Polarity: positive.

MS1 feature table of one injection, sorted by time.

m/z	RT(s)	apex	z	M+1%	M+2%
246.884	903	1.2e1	-	-	-
554.441	903	1.1e1	-	-	-
256.912	904	3.3e1	-	-	-
156.993	904	3.0e1	-	-	-
484.487	904	2.2e1	-	-	-
160.976	904	1.2e1	-	-	-
496.471	904	3.9e1	-	-	-
608.606	904	3.7e1	-	-	-
550.526	904	3.7e1	-	-	-
560.513	904	2.5e1	-	-	-
504.449	904	1.6e1	-	-	-
575.547	904	1.2e1	-	-	-
457.354	904	1.1e1	-	-	-
128.955	904	9.1e0	-	-	-
102.094	904	7.1e0	-	-	-
562.531	905	2.7e1	-	-	-
622.616	905	2.7e1	-	-	-
558.514	905	1.6e1	-	-	-
548.510	905	3.2e1	-	-	-
167.989	905	1.8e1	-	-	-
103.955	905	1.8e1	-	-	-
584.588	905	1.4e1	-	-	-
399.301	905	1.2e1	-	-	-
527.524	905	1.0e1	-	-	-
648.640	906	2.9e1	-	-	-
109.516	906	1.5e1	-	-	-
635.634	906	1.4e1	-	-	-
553.529	906	1.3e1	-	-	-
516.460	906	9.1e0	-	-	-
453.777	906	4.2e1	-	-	-
114.014	906	3.1e1	-	-	-
496.486	906	2.8e1	-	-	-
313.908	906	2.7e1	-	-	-
674.643	906	1.7e1	-	-	-
678.680	906	1.5e1	-	-	-
247.878	906	1.3e1	-	-	-
424.370	906	1.3e1	-	-	-
617.566	906	1.2e1	-	-	-
540.551	907	3.1e1	-	-	-
498.493	907	2.2e1	-	-	-
632.602	907	1.8e1	-	-	-
509.471	907	1.8e1	-	-	-
111.278	907	1.7e1	-	-	-
548.519	907	3.6e1	-	-	-
620.605	907	3.1e1	-	-	-
256.909	907	2.4e1	-	-	-
185.988	907	2.0e1	-	-	-
207.016	907	1.7e1	-	-	-
113.519	907	1.6e1	-	-	-
111.460	907	9.6e0	-	-	-
630.587	908	2.2e1	-	-	-
492.453	908	2.0e1	-	-	-
533.481	908	1.7e1	-	-	-
354.927	908	1.3e1	-	-	-
185.983	908	1.1e1	-	-	-
452.409	908	1.1e1	-	-	-
606.597	908	3.6e1	-	-	-
650.649	908	2.3e1	-	-	-
178.991	908	1.7e1	-	-	-
110.516	908	1.0e1	-	-	-
564.531	909	3.0e1	-	-	-
154.968	909	2.3e1	-	-	-
549.508	909	1.9e1	-	-	-
564.545	909	3.8e1	-	-	-
607.589	909	1.7e1	-	-	-
684.624	909	1.4e1	-	-	-
686.663	909	1.3e1	-	-	-
142.989	910	5.1e1	-	-	-
636.632	910	3.7e1	1	38	-
338.333	910	3.1e1	-	-	-
539.535	910	2.4e1	-	-	-
246.879	910	1.5e1	-	-	-
215.892	910	1.3e1	-	-	-
571.500	910	8.1e0	-	-	-
556.594	910	1.8e1	-	-	-
651.644	910	1.2e1	-	-	-
145.954	911	5.3e1	-	-	-
453.784	911	5.1e1	-	-	-
538.533	911	4.6e1	-	-	-
580.573	911	3.8e1	-	-	-
100.959	911	3.5e1	-	-	-
117.960	911	3.1e1	-	-	-
582.594	911	2.9e1	-	-	-
484.487	911	2.3e1	-	-	-
167.986	911	2.2e1	-	-	-
623.610	911	1.6e1	-	-	-
188.975	911	1.0e1	-	-	-
288.906	911	8.2e0	-	-	-
392.366	911	6.8e0	-	-	-
562.531	912	3.7e1	-	-	-
576.538	912	3.4e1	-	-	-
313.264	912	3.1e1	-	-	-
482.463	912	3.0e1	-	-	-
518.462	912	2.1e1	-	-	-
113.965	912	3.5e1	-	-	-
662.658	912	2.5e1	-	-	-
619.601	912	2.0e1	-	-	-
495.459	912	1.7e1	-	-	-
591.556	912	1.5e1	-	-	-
109.521	912	1.3e1	-	-	-
515.348	912	1.2e1	-	-	-
101.507	913	5.2e1	-	-	-
524.517	913	4.4e1	-	-	-
496.476	913	3.7e1	-	-	-
137.964	913	2.1e1	-	-	-
182.196	913	2.0e1	-	-	-
521.486	913	2.0e1	-	-	-
509.483	913	1.8e1	-	-	-
589.549	913	1.7e1	-	-	-
492.441	913	1.7e1	-	-	-
102.508	913	1.5e1	-	-	-
615.554	913	1.3e1	-	-	-
287.902	913	1.4e1	-	-	-
125.973	913	1.4e1	-	-	-
927.214	913	1.3e1	-	-	-
112.966	913	1.1e1	-	-	-
606.588	914	3.8e1	-	-	-
593.581	914	2.3e1	-	-	-
633.610	914	1.6e1	-	-	-
158.989	914	1.2e1	-	-	-
538.525	914	5.0e1	-	-	-
608.618	914	4.1e1	-	-	-
156.992	914	2.8e1	-	-	-
314.281	914	1.0e1	-	-	-
510.501	915	3.6e1	-	-	-
482.453	915	2.2e1	-	-	-
504.452	915	1.6e1	-	-	-
354.934	915	1.5e1	-	-	-
622.619	915	4.1e1	-	-	-
674.653	915	2.9e1	-	-	-
658.630	915	2.4e1	-	-	-
183.964	915	2.1e1	-	-	-
603.571	915	1.9e1	-	-	-
131.532	915	1.0e1	-	-	-
540.539	916	3.6e1	-	-	-
588.542	916	3.4e1	-	-	-
620.595	916	3.1e1	-	-	-
646.624	916	3.0e1	-	-	-
492.455	916	2.5e1	-	-	-
158.959	916	1.9e1	-	-	-
128.957	916	1.0e1	-	-	-
575.527	916	2.7e1	-	-	-
566.561	917	4.8e1	-	-	-
548.515	917	4.7e1	-	-	-
101.009	917	4.6e1	-	-	-
156.987	917	2.8e1	-	-	-
647.621	917	2.2e1	-	-	-
551.523	917	2.2e1	-	-	-
124.964	917	1.4e1	-	-	-
559.503	917	1.2e1	-	-	-
481.320	917	9.1e0	-	-	-
746.577	917	8.1e0	-	-	-
610.615	917	3.1e1	-	-	-
111.275	917	1.7e1	-	-	-
454.433	917	1.3e1	-	-	-
534.499	918	3.9e1	-	-	-
634.621	918	3.7e1	-	-	-
125.969	918	1.6e1	-	-	-
578.557	918	4.2e1	-	-	-
554.560	918	4.2e1	-	-	-
560.518	918	3.1e1	-	-	-
484.489	918	2.3e1	-	-	-
637.640	918	1.5e1	-	-	-
105.959	918	1.5e1	-	-	-
256.913	919	3.0e1	-	-	-
506.455	919	2.2e1	-	-	-
101.965	919	1.5e1	-	-	-
696.621	919	1.5e1	-	-	-
282.911	919	1.5e1	-	-	-
156.987	919	3.6e1	-	-	-
660.637	919	2.9e1	-	-	-
313.905	919	2.5e1	-	-	-
570.601	919	1.8e1	-	-	-
648.636	920	3.3e1	-	-	-
561.508	920	2.5e1	-	-	-
621.601	920	2.2e1	-	-	-
637.653	920	2.1e1	-	-	-
620.611	920	3.9e1	-	-	-
508.479	920	3.7e1	-	-	-
558.493	920	2.7e1	-	-	-
616.566	920	2.6e1	-	-	-
565.556	920	2.0e1	-	-	-
480.441	920	2.0e1	-	-	-
445.324	920	1.7e1	-	-	-
453.779	921	4.9e1	-	-	-
114.015	921	3.6e1	-	-	-
616.577	921	2.8e1	-	-	-
539.537	921	2.1e1	-	-	-
507.468	921	1.1e1	-	-	-
701.662	921	1.1e1	-	-	-
492.444	921	2.9e1	-	-	-
530.473	921	1.9e1	-	-	-
678.684	921	1.7e1	-	-	-
159.965	921	9.1e0	-	-	-
131.530	921	7.0e0	-	-	-
594.585	922	4.7e1	-	-	-
604.579	922	3.8e1	-	-	-
494.808	922	3.4e1	-	-	-
586.524	922	2.9e1	-	-	-
642.595	922	2.7e1	-	-	-
